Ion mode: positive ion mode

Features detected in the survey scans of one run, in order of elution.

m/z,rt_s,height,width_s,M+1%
133.103,321,3.4e1,4,-
195.139,321,4.2e1,3,-
111.985,322,1.7e1,5,-
114.967,322,7.1e0,5,-
113.017,322,7.1e0,3,-
112.961,323,1.2e1,5,-
867.292,323,1.0e1,4,-
359.170,323,7.1e0,3,-
159.969,324,2.6e1,4,-
110.018,324,1.5e1,12,-
112.014,325,1.9e1,6,-
177.055,325,8.1e0,5,-
111.521,325,7.8e0,6,-
347.090,325,4.1e0,4,-
771.233,326,7.1e0,4,-
102.010,326,6.1e0,6,-
149.952,326,8.1e0,3,-
156.962,326,7.1e0,7,-
275.887,327,4.1e0,4,-
111.986,328,1.7e1,4,-
847.230,328,9.1e0,4,-
186.958,329,4.1e1,22,-
712.211,329,6.1e0,4,-
131.968,329,5.1e0,5,-
830.214,330,7.1e0,4,-
141.961,330,3.3e1,7,-
773.236,330,1.3e1,2,-
746.220,331,2.9e1,2,-
112.017,331,2.1e1,12,-
771.213,331,2.0e1,2,-
102.012,331,1.0e1,3,-
495.137,331,1.7e1,3,-
641.165,332,6.1e0,3,-
715.182,333,2.3e1,5,-
565.157,333,3.0e0,4,-
169.977,334,1.4e1,9,-
158.005,334,2.0e1,8,-
171.991,334,1.3e1,8,-
209.081,335,6.1e0,3,-
126.960,335,7.2e0,4,-
234.994,336,1.2e1,3,-
236.169,336,5.1e0,4,-
660.192,337,3.1e1,5,-
145.931,337,1.6e1,6,-
154.990,338,9.1e0,6,-
111.521,338,9.1e0,4,-
177.053,338,8.1e0,5,-
141.963,338,3.9e1,3,-
563.283,339,2.5e1,4,-
115.966,339,1.4e1,5,-
102.024,339,1.1e1,4,-
117.938,339,8.1e0,6,-
113.017,341,6.1e0,4,-
568.169,342,1.6e1,3,-
740.187,342,1.2e1,3,-
143.041,342,4.1e0,6,-
741.200,343,2.8e1,5,-
581.128,343,1.8e1,5,-
111.985,343,1.7e1,5,-
156.971,343,1.3e1,4,-
177.049,343,5.1e0,5,-
772.217,345,3.2e1,3,-
549.105,345,1.4e1,4,-
114.970,346,1.1e1,3,-
331.080,347,2.4e1,5,-
331.214,347,9.1e0,6,-
666.226,347,1.9e1,3,-
158.006,347,1.8e1,7,-
613.302,347,1.4e1,4,-
580.134,348,3.8e1,3,-
116.975,348,4.1e0,6,-
177.054,348,4.1e0,7,-
126.962,348,9.1e0,4,-
186.955,349,3.4e1,5,-
745.191,349,2.4e1,2,-
114.973,349,9.1e0,6,-
159.966,350,1.4e1,3,-
110.019,350,2.4e1,8,-
112.014,351,2.9e1,8,-
227.020,351,2.4e1,4,-
113.018,352,4.9e0,3,-
1478.501,352,7.1e0,3,-
145.925,353,9.4e0,5,-
186.957,353,3.3e1,4,-
121.030,353,2.2e1,3,-
139.038,354,3.9e1,4,-
112.018,355,2.4e1,5,-
130.013,355,9.1e0,4,-
112.958,356,1.8e1,8,-
156.970,356,1.3e1,3,-
1024.879,356,4.1e0,4,-
154.987,357,1.8e1,3,-
102.012,357,6.8e0,3,-
139.992,357,1.2e1,6,-
143.955,358,1.1e1,4,-
111.984,359,1.6e1,4,-
746.193,359,1.5e1,4,-
159.965,359,1.4e1,7,-
1481.024,359,6.1e0,3,-
211.134,359,3.5e1,4,-
1139.346,359,4.1e0,4,-
114.973,361,1.3e1,13,-
149.951,361,1.0e1,5,-
169.979,362,1.8e1,6,-
145.933,362,1.5e1,7,-
114.080,363,7.1e0,4,-
100.012,363,4.1e0,9,-
243.886,363,4.1e0,4,-
827.249,363,7.1e0,3,-
659.191,364,4.2e1,4,27
111.522,365,1.0e1,6,-
143.964,365,9.1e0,2,-
691.200,366,7.7e0,6,-
629.144,367,3.0e1,4,-
137.975,367,6.0e0,3,-
325.121,368,7.1e0,4,-
169.976,368,1.8e1,5,-
158.006,369,2.1e1,10,-
100.513,369,1.3e1,4,-
177.046,370,4.1e0,4,-
100.012,370,3.0e0,4,-
139.988,371,1.2e1,6,-
159.964,372,1.5e1,9,-
143.952,372,8.1e0,8,-
110.018,372,2.2e1,13,-
117.966,372,7.1e0,3,-
557.160,373,1.7e1,5,-
102.037,373,6.9e0,3,-
100.509,373,1.6e1,9,-
112.958,373,1.3e1,8,-
342.315,373,1.1e1,5,-
141.961,374,4.3e1,9,-
171.992,374,1.6e1,6,-
113.015,374,7.1e0,6,-
158.002,375,1.9e1,5,-
236.951,376,6.1e0,4,-
821.295,376,5.1e0,6,-
689.206,376,4.3e1,5,45
114.973,376,1.2e1,5,-
509.138,376,1.0e1,3,-
140.995,376,9.1e0,3,-
143.958,378,1.2e1,3,-
101.507,378,5.1e0,5,-
481.318,379,3.8e1,5,-
179.147,379,2.9e1,5,-
184.976,380,9.1e0,4,-
171.997,382,1.3e1,8,-
926.327,382,4.1e0,5,-
873.189,383,3.9e1,5,-
130.007,383,1.3e1,7,-
801.225,384,3.1e1,3,-
600.327,384,2.3e1,4,-
158.003,384,2.0e1,16,-
169.986,384,1.0e1,6,-
255.212,384,3.1e1,4,-
241.894,385,1.4e1,4,-
199.983,385,7.1e0,5,-
140.961,385,5.1e0,4,-
111.519,386,1.0e1,6,-
130.014,386,1.0e1,6,-
729.200,387,2.9e1,5,-
112.964,387,1.7e1,9,-
171.993,387,1.5e1,3,-
419.098,388,3.3e1,5,-
208.948,388,5.1e0,4,-
159.966,388,2.0e1,5,-
112.521,389,9.1e0,6,-
143.040,389,5.5e0,3,-
182.973,390,1.3e1,3,-
143.957,391,1.1e1,9,-
100.509,391,1.9e1,28,-
102.016,391,6.1e0,3,-
112.960,392,1.7e1,4,-
149.024,392,5.1e0,5,-
101.505,392,3.0e0,4,-
115.958,393,1.4e1,4,-
130.006,393,1.1e1,5,-
117.956,393,9.1e0,4,-
303.888,393,9.1e0,5,-
111.984,394,2.0e1,14,-
111.521,394,1.0e1,8,-
159.966,396,1.6e1,5,-
171.994,396,1.2e1,7,-
111.087,396,5.1e0,3,-
315.238,396,1.4e1,2,-
158.000,397,1.8e1,3,-
100.013,397,5.1e0,5,-
115.968,398,1.8e1,3,-
112.965,398,1.2e1,7,-
764.384,398,1.1e1,2,-
156.966,398,1.6e1,3,-
124.955,399,6.1e0,5,-
149.026,399,5.1e0,4,-
169.985,399,1.8e1,5,-
110.015,399,1.5e1,4,-
114.976,400,1.1e1,4,-
140.995,401,7.0e0,4,-
111.517,401,9.1e0,3,-
113.018,401,7.1e0,7,-
143.043,401,4.2e0,4,-
